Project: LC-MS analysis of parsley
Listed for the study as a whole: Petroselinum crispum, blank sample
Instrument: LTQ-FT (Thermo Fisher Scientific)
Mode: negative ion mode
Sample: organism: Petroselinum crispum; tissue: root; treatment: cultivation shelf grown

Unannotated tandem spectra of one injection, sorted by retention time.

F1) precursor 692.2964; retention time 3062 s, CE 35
325.188 14, 412.065 14, 466.482 35, 505.026 19, 510.474 14, 528.248 13, 559.521 34, 647.843 14, 648.450 100, 652.423 39, 660.339 22, 662.571 37, 674.195 23

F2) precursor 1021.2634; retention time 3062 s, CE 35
417.420 28, 458.995 28, 631.364 38, 683.662 97, 691.927 69, 813.142 75, 845.609 76, 868.457 25, 876.293 25, 889.006 48, 892.229 24, 895.117 23, 900.859 63, 909.382 73, 915.303 42, 945.423 100, 977.421 56, 978.418 100

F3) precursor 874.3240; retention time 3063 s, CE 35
254.033 15, 272.221 48, 273.210 14, 274.113 10, 291.267 7, 306.102 52, 307.257 25, 308.219 38, 564.285 56, 565.276 69, 566.215 100, 567.235 43, 600.295 14, 743.584 6, 744.300 53, 745.258 38, 855.256 32, 856.411 15

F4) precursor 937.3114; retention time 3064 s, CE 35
403.139 12, 454.930 10, 519.345 17, 665.615 18, 677.143 10, 741.225 32, 790.188 11, 816.626 27, 848.321 17, 876.220 11, 877.527 24, 893.613 15, 906.061 11, 906.847 21, 907.464 100, 916.769 23, 919.046 27, 919.668 9

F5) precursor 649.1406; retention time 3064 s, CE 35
241.027 58, 267.240 33, 362.438 27, 455.722 57, 471.375 37, 472.383 70, 473.573 52, 487.246 49, 502.385 45, 503.466 23, 569.252 39, 570.501 31, 576.492 58, 594.017 36, 604.292 100, 613.270 31, 630.110 26, 630.749 38

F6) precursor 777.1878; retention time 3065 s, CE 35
705.314 16, 732.398 15, 733.278 100

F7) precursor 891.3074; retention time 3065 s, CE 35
339.134 3, 485.208 4, 515.232 8, 533.207 9, 545.193 3, 695.284 100, 696.301 5, 843.148 14, 873.168 27

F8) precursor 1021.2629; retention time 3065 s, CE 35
325.140 24, 459.129 45, 616.353 8, 649.637 13, 745.587 11, 765.350 11, 821.809 8, 845.141 33, 893.012 26, 929.292 17, 932.279 43, 952.311 74, 973.571 10, 1004.340 100

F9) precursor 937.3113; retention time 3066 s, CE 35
491.243 34, 526.358 37, 546.343 47, 547.139 38, 701.313 32, 741.058 28, 757.333 32, 761.378 39, 834.459 61, 849.458 35, 869.704 35, 875.897 49, 893.302 48, 906.639 43, 907.290 100, 907.971 42, 918.802 27, 919.541 82

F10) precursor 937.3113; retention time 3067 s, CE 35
350.430 24, 377.130 23, 486.481 24, 523.222 23, 538.393 97, 694.426 25, 732.669 22, 741.531 37, 742.361 69, 760.342 30, 762.209 31, 817.515 22, 891.711 34, 894.658 100, 908.271 66, 915.911 32, 920.038 29, 920.797 46

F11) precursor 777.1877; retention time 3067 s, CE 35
705.380 9, 733.218 100

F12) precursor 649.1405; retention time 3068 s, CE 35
298.056 9, 322.386 5, 454.216 15, 457.188 14, 466.930 25, 472.531 5, 473.393 18, 486.348 6, 487.307 13, 513.274 6, 558.504 7, 586.294 29, 606.104 4, 607.417 4, 612.753 20, 630.491 100, 632.436 5

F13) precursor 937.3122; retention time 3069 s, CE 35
546.245 21, 564.209 22, 618.596 20, 710.560 22, 741.286 59, 745.488 34, 757.322 27, 761.161 44, 833.622 46, 849.066 37, 889.215 21, 901.788 19, 904.381 22, 906.436 25, 907.384 60, 916.685 21, 917.303 26, 919.459 100

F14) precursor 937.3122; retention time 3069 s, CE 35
394.283 23, 518.633 32, 538.286 48, 571.539 23, 665.757 20, 728.409 23, 731.346 18, 741.543 18, 762.469 24, 770.020 40, 798.363 24, 809.039 26, 851.915 25, 876.578 26, 880.323 36, 894.451 80, 908.157 100, 920.324 99

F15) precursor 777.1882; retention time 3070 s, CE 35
705.314 8, 733.245 100

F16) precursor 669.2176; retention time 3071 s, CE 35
295.101 9, 309.067 9, 311.070 100, 312.178 16, 313.190 9, 324.140 8, 325.162 12, 327.144 17, 328.263 5, 339.159 26, 340.170 8, 621.304 3, 639.323 12, 640.321 5, 651.261 12, 652.335 5

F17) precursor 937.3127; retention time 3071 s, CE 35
473.308 18, 520.242 23, 535.631 23, 538.347 89, 561.291 14, 741.322 28, 758.276 15, 762.484 26, 809.405 33, 831.648 16, 851.916 15, 864.058 27, 893.445 24, 894.288 94, 907.357 21, 908.487 47, 919.591 15, 920.443 100

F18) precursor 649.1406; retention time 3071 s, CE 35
207.924 13, 227.223 26, 329.297 7, 337.322 8, 383.172 13, 398.139 8, 426.743 41, 473.219 57, 490.340 18, 513.321 27, 549.398 74, 589.150 51, 604.345 46, 607.162 15, 619.382 18, 630.340 100, 634.589 15

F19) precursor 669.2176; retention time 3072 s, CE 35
280.192 4, 295.149 8, 296.176 4, 309.163 6, 311.073 100, 312.147 18, 313.234 12, 324.190 7, 325.190 13, 326.989 20, 328.125 5, 339.138 30, 340.161 6, 609.305 4, 639.318 12, 640.363 7, 651.291 12, 652.354 4

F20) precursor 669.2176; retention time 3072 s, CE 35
296.173 10, 309.069 9, 310.190 9, 311.135 100, 312.154 70, 313.186 25, 314.234 8, 325.164 15, 326.196 13, 327.264 18, 328.227 17, 339.185 19, 340.175 23, 341.251 9, 640.310 17, 641.322 11, 652.305 18, 653.367 11

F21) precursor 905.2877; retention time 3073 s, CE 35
517.318 9, 547.305 4, 709.337 4, 875.335 100, 887.319 6

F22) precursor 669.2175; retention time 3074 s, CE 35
295.175 10, 296.189 11, 309.181 8, 310.380 15, 311.181 100, 312.126 76, 313.161 24, 314.149 8, 325.245 18, 326.195 12, 327.188 16, 328.212 19, 339.130 23, 340.176 29, 610.246 7, 640.304 22, 641.395 8, 652.266 27

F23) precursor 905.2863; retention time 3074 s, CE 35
517.207 8, 547.295 4, 875.347 100, 887.295 7

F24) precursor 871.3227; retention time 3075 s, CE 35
254.108 6, 272.112 23, 291.261 10, 306.166 44, 546.365 3, 564.229 100, 597.248 6, 598.267 8, 740.536 3, 741.705 13, 742.385 24, 852.293 8, 853.260 17

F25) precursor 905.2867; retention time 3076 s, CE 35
517.206 9, 547.341 3, 875.370 100, 887.316 6

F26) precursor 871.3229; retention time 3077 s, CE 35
254.143 11, 272.150 25, 288.192 6, 291.142 8, 306.198 51, 307.186 3, 546.237 4, 564.270 100, 565.412 5, 596.241 6, 597.290 10, 598.294 15, 741.296 9, 742.356 39, 852.297 15, 853.270 22

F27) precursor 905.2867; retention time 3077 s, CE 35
517.256 9, 547.304 4, 875.361 100, 876.349 48, 887.326 6

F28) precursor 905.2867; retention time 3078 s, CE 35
517.256 10, 547.256 5, 875.359 100, 876.363 44, 887.345 6, 888.509 3

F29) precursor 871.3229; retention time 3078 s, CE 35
254.147 11, 272.151 26, 291.279 7, 304.211 4, 306.112 48, 519.232 4, 546.255 4, 564.247 100, 565.322 10, 566.283 4, 596.400 8, 597.418 16, 598.354 13, 741.422 24, 742.302 29, 826.630 3, 852.357 16, 853.319 22

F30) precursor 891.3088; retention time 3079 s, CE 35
371.180 3, 455.021 6, 515.116 12, 533.321 5, 695.328 100, 843.104 7, 846.343 9, 872.735 26, 873.379 56
